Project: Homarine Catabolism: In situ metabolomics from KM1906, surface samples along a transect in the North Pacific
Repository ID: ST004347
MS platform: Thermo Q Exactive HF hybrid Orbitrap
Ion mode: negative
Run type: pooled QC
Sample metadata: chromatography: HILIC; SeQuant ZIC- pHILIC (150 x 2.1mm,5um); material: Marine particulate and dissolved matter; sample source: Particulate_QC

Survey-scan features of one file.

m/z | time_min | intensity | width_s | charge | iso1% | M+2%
61.017 | 13.11 | 2.7e5 | 5 | - | - | -
341.110 | 13.11 | 6.5e4 | 5 | - | - | -
325.185 | 13.13 | 7.5e4 | 24 | - | - | -
130.040 | 13.14 | 3.8e5 | 4 | - | - | -
122.035 | 13.14 | 3.5e5 | 4 | - | - | -
121.051 | 13.14 | 3.4e5 | 11 | - | - | -
133.051 | 13.14 | 3.3e5 | 5 | - | - | -
159.067 | 13.14 | 3.0e5 | 4 | - | - | -
107.024 | 13.14 | 2.9e5 | 4 | - | - | -
123.055 | 13.14 | 2.9e5 | 5 | - | - | -
175.062 | 13.14 | 2.8e5 | 9 | - | - | -
111.055 | 13.14 | 2.5e5 | 5 | - | - | -
147.067 | 13.14 | 2.4e5 | 10 | - | - | -
124.051 | 13.14 | 2.2e5 | 6 | - | - | -
138.066 | 13.14 | 2.0e5 | 6 | - | - | -
121.040 | 13.14 | 2.0e5 | 16 | - | - | -
161.046 | 13.14 | 1.8e5 | 4 | - | - | -
149.046 | 13.14 | 1.7e5 | 15 | - | - | -
99.019 | 13.14 | 1.2e5 | 19 | - | - | -
116.024 | 13.14 | 1.0e5 | 24 | - | - | -
210.078 | 13.14 | 1.0e5 | 5 | - | - | -
108.056 | 13.14 | 9.2e4 | 21 | - | - | -
135.055 | 13.14 | 8.7e4 | 7 | - | - | -
156.056 | 13.14 | 5.3e4 | 7 | - | - | -
215.068 | 13.14 | 4.9e4 | 12 | - | - | -
71.013 | 13.16 | 7.7e4 | 70 | - | - | -
214.934 | 13.17 | 6.8e4 | 30 | - | - | -
61.036 | 13.17 | 5.5e4 | 10 | - | - | -
222.930 | 13.19 | 9.6e4 | 73 | - | - | -
152.985 | 13.19 | 9.5e4 | 14 | - | - | -
227.202 | 13.20 | 5.7e4 | 11 | - | - | -
230.967 | 13.20 | 5.6e4 | 9 | - | - | -
92.024 | 13.22 | 3.6e5 | 11 | - | - | -
136.051 | 13.22 | 3.5e5 | 9 | - | - | -
82.029 | 13.22 | 3.4e5 | 10 | - | - | -
150.066 | 13.22 | 2.6e5 | 9 | - | - | -
65.997 | 13.22 | 2.5e5 | 9 | - | - | -
81.045 | 13.22 | 2.4e5 | 11 | - | - | -
107.024 | 13.22 | 2.3e5 | 11 | - | - | -
110.035 | 13.22 | 2.0e5 | 12 | - | - | -
